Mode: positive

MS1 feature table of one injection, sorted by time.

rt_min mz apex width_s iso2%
17.76 705.825 1.9e1 13 -
17.77 538.531 5.8e1 8 -
17.77 633.600 5.3e1 12 -
17.77 642.581 4.8e1 7 -
17.77 522.497 4.7e1 6 -
17.77 565.541 4.5e1 7 -
17.77 524.509 4.1e1 5 -
17.77 698.654 3.6e1 3 -
17.77 717.702 3.0e1 4 -
17.77 215.121 2.4e1 4 -
17.77 598.823 2.4e1 6 -
17.78 647.610 5.0e1 5 -
17.78 686.642 4.8e1 4 -
17.78 649.640 4.3e1 8 -
17.78 567.553 4.2e1 4 -
17.78 688.664 4.1e1 3 -
17.78 520.479 3.0e1 7 -
17.78 668.601 3.6e1 5 -
17.78 547.494 3.3e1 6 -
17.78 556.567 3.2e1 12 -
17.78 229.144 3.1e1 5 -
17.79 533.477 2.6e1 4 -
17.82 101.507 3.7e1 2 -
17.83 137.965 4.9e1 4 -
17.83 117.961 4.8e1 2 -
17.83 178.992 3.7e1 6 -
17.83 479.706 3.9e1 7 -
17.83 399.808 3.3e1 3 -
17.83 520.720 3.1e1 4 -
17.83 608.641 2.4e1 3 -
17.84 124.958 2.8e1 6 -
17.84 516.735 2.6e1 3 -
17.84 108.961 2.0e1 5 -
17.87 109.972 1.9e1 4 -
17.87 432.726 1.1e1 3 -
17.88 458.729 5.6e1 5 -
17.88 446.714 3.2e1 4 -
17.88 355.834 2.7e1 4 -
17.88 554.692 1.5e1 3 -
17.88 534.648 1.1e1 6 -
17.89 172.958 5.3e1 4 -
17.89 396.729 5.2e1 4 -
17.89 413.735 4.0e1 4 -
17.89 342.812 3.7e1 5 -
17.89 212.884 3.0e1 6 -
17.89 133.926 2.7e1 3 -
17.89 211.894 1.1e1 3 -
17.89 174.953 3.6e1 3 -
17.89 166.986 1.7e1 4 -
17.90 131.933 3.1e1 7 -
17.90 199.982 2.8e1 4 -
17.90 475.723 2.4e1 5 -
17.91 358.806 4.9e1 4 -
17.92 145.932 5.0e1 14 -
17.92 420.790 4.2e1 7 -
17.92 363.787 2.9e1 15 -
17.92 163.990 2.3e1 8 -
17.92 187.958 1.6e1 5 -
17.92 296.849 1.2e1 6 -
17.93 171.993 5.6e1 7 -
17.93 299.894 3.3e1 5 -
17.93 110.518 3.0e1 9 -
17.93 262.859 2.4e1 4 -
17.94 156.968 4.4e1 5 -
17.94 259.881 3.3e1 4 -
17.94 137.960 1.5e1 6 -
17.94 158.004 1.4e1 5 -
17.94 117.934 2.1e1 10 -
17.94 100.014 1.1e1 5 -
17.95 112.958 4.7e1 24 -
17.95 146.975 2.1e1 5 -
17.95 148.472 1.5e1 5 -
17.95 148.966 1.1e1 9 -
17.95 102.032 1.0e1 3 -
17.96 171.996 5.8e1 4 -
17.96 236.946 3.0e1 11 -
17.96 144.985 2.6e1 9 -
17.96 270.891 2.6e1 3 -
17.96 127.455 1.5e1 16 -
17.96 276.898 1.4e1 2 -
17.96 206.433 1.4e1 10 -
17.96 103.960 1.2e1 4 -
17.97 126.961 2.7e1 3 -
17.97 131.969 2.5e1 3 -
17.97 213.892 1.8e1 4 -
17.99 169.982 4.5e1 4 -
17.99 576.670 2.1e1 4 -
17.99 239.886 1.1e1 4 -
17.99 171.993 5.6e1 7 -
17.99 455.762 3.0e1 6 -
17.99 133.971 2.5e1 7 -
17.99 146.978 2.1e1 4 -
17.99 195.919 1.1e1 6 -
17.99 129.958 1.1e1 15 -
18.00 385.821 5.5e1 11 -
18.00 386.837 3.4e1 6 -
18.00 249.384 2.7e1 5 -
18.00 225.900 1.5e1 3 -
18.01 159.967 5.8e1 6 -
18.01 338.844 5.3e1 11 -
18.01 139.963 4.4e1 6 -
18.01 185.960 4.2e1 6 -
18.01 138.995 2.0e1 5 -
18.01 191.930 1.5e1 7 -
18.02 310.845 4.8e1 10 -
18.02 223.907 1.9e1 12 -
18.02 148.468 1.1e1 5 -
18.02 165.948 1.1e1 7 -
18.03 730.563 1.1e1 4 -
18.04 490.726 1.4e1 9 -
18.05 531.758 1.4e1 3 -
18.05 136.462 1.3e1 8 -
18.05 153.943 1.2e1 13 -
18.05 103.955 1.1e1 8 -
18.05 409.776 1.1e1 6 -
18.06 144.982 2.0e1 8 -
18.06 185.915 1.8e1 7 -
18.07 149.956 2.3e1 6 -
18.07 134.472 1.6e1 3 -
18.07 262.859 1.3e1 4 -
18.08 165.448 4.6e1 15 -
18.08 133.969 1.9e1 6 -
18.08 420.792 1.1e1 4 -
18.09 249.382 2.0e1 5 -
18.10 306.865 2.1e1 7 -
18.10 225.897 1.2e1 4 -
18.10 244.875 1.3e1 12 -
18.11 293.846 5.2e1 13 -
18.11 310.848 4.9e1 18 -
18.12 291.857 2.3e1 4 -
18.13 415.750 2.2e1 10 -
18.13 191.927 1.2e1 5 -
18.14 256.895 1.7e1 7 -
18.15 159.967 5.2e1 19 -
18.15 259.888 2.6e1 4 -
18.15 140.962 1.7e1 7 -
18.15 509.715 1.7e1 9 -
18.16 408.786 3.4e1 11 -
18.16 363.792 2.9e1 4 -
18.16 117.963 1.7e1 5 -
18.16 322.350 1.1e1 5 -
18.16 117.933 2.5e1 7 -
18.16 308.850 1.2e1 5 -
18.17 166.449 1.4e1 2 -
18.18 115.967 3.7e1 10 -
18.18 275.883 2.0e1 6 -
18.18 144.934 1.9e1 11 -
18.18 185.921 1.3e1 4 -
18.20 111.019 4.3e1 8 -
18.20 410.771 2.6e1 9 -
18.20 318.789 2.1e1 7 -
18.21 338.843 5.3e1 8 -
18.21 143.960 4.7e1 24 -
18.21 140.957 1.6e1 4 -
18.22 195.922 1.4e1 5 -
18.22 131.933 1.4e1 5 -
18.23 241.889 2.8e1 3 -
18.23 156.965 1.8e1 4 -
18.24 165.446 2.5e1 8 -
18.24 195.917 1.3e1 9 -
18.25 385.826 1.8e1 4 -
18.26 263.864 3.9e1 6 -
18.27 247.869 1.2e1 4 -
18.27 414.749 3.0e1 4 -
18.28 363.793 2.1e1 6 -
18.28 235.875 1.1e1 4 -
18.28 126.956 1.0e1 3 -
18.31 140.960 1.5e1 6 -
18.31 420.786 1.0e1 3 -
18.32 145.933 4.1e1 13 -
18.32 415.741 1.1e1 5 -
18.32 149.954 1.1e1 9 -
18.32 262.863 1.1e1 4 -
18.33 139.963 5.3e1 9 -
18.34 131.977 1.1e1 5 -
18.34 144.986 1.1e1 3 -
18.35 100.933 1.7e1 4 -
18.35 153.945 1.1e1 5 -
18.36 115.966 3.3e1 4 -
18.36 263.864 2.8e1 4 -
18.36 241.890 2.0e1 4 -
18.36 363.786 1.6e1 9 -
18.36 304.890 1.2e1 5 -
18.38 235.872 1.3e1 3 -
18.38 410.772 1.1e1 5 -
18.39 338.840 3.5e1 8 -
18.40 408.783 2.3e1 18 -
18.41 453.785 1.2e1 4 -
18.42 126.965 1.5e1 5 -
18.43 114.967 3.8e1 15 -
18.44 111.970 2.5e1 10 -
18.44 241.886 1.4e1 10 -
18.45 154.966 1.8e1 4 -
18.47 246.865 3.9e1 5 -
18.49 115.965 1.7e1 8 -
18.49 139.967 4.5e1 3 -
18.49 131.971 1.6e1 4 -
18.50 143.959 3.6e1 4 -
18.50 146.938 2.2e1 11 -
18.52 145.933 3.2e1 3 -
18.56 246.861 3.1e1 13 -
18.56 135.944 2.3e1 6 -
18.56 234.947 1.3e1 4 -
18.56 112.958 1.2e1 6 -
18.56 140.996 1.1e1 3 -
18.58 139.963 4.0e1 5 -
18.59 143.961 4.3e1 4 -
18.59 145.935 3.9e1 4 -
18.59 163.943 1.5e1 10 -
18.60 139.967 3.1e1 4 -
18.60 263.866 2.0e1 14 -
18.60 186.956 3.5e1 8 -
18.61 142.963 3.3e1 21 -
18.65 195.913 1.3e1 4 -
18.65 310.856 1.2e1 3 -
18.65 235.872 1.1e1 5 -
18.65 114.965 2.1e1 8 -
18.67 193.924 2.3e1 8 -
18.67 107.951 2.0e1 9 -
18.68 139.967 2.6e1 4 -
18.68 184.982 1.2e1 8 -
18.69 338.847 1.5e1 9 -
18.69 408.790 1.4e1 5 -
18.71 111.972 1.3e1 4 -
18.71 186.960 2.9e1 6 -
18.71 159.969 1.9e1 10 -
18.73 145.929 3.3e1 4 -
18.73 111.026 1.2e1 6 -
18.74 184.986 1.1e1 3 -
18.76 143.961 3.3e1 6 -
18.78 114.967 2.1e1 5 -
18.78 182.977 1.2e1 3 -
18.79 258.889 3.1e1 7 -
18.81 111.969 1.6e1 6 -
18.83 145.932 4.8e1 8 -
18.83 100.933 2.1e1 26 -
18.85 143.960 3.3e1 33 -
18.87 135.943 3.4e1 8 -
18.87 146.939 3.1e1 21 -
18.87 258.883 2.4e1 10 -
18.87 139.961 2.3e1 3 -
18.87 338.845 1.4e1 9 -
18.87 262.854 1.3e1 5 -
18.89 246.863 1.9e1 4 -
18.89 263.868 1.5e1 7 -
18.89 241.879 1.4e1 7 -
18.91 193.927 2.0e1 6 -
18.93 163.941 1.7e1 18 -
18.93 414.736 1.1e1 4 -
18.96 117.935 4.4e1 44 -
18.97 186.956 3.3e1 20 -
18.98 145.929 3.7e1 7 -
18.98 246.860 1.5e1 3 -
18.98 408.784 1.1e1 3 -
19.00 186.959 3.0e1 4 -
19.02 139.964 1.8e1 6 -
19.03 142.962 1.8e1 2 -
19.03 114.969 1.1e1 4 -
19.04 111.030 1.3e1 5 -
19.06 154.963 1.2e1 2 -
19.08 130.968 3.4e1 10 -
19.09 117.936 4.3e1 7 -
19.09 159.969 1.1e1 6 -
19.10 258.882 2.1e1 6 -
19.14 146.939 2.9e1 16 -
19.16 100.934 1.8e1 16 -
19.16 193.919 1.4e1 5 -
19.18 139.966 1.5e1 8 -
19.18 182.968 1.1e1 6 -
19.19 195.917 1.4e1 8 -
19.20 135.942 2.9e1 4 -
19.22 163.943 2.0e1 4 -
19.23 193.926 1.3e1 5 -
19.25 130.969 3.6e1 5 -
19.26 186.956 2.8e1 9 -
19.26 258.886 2.2e1 9 -
19.27 235.866 1.1e1 4 -
19.33 163.942 2.0e1 6 -
19.33 114.968 1.7e1 5 -
19.36 135.946 3.9e1 49 -
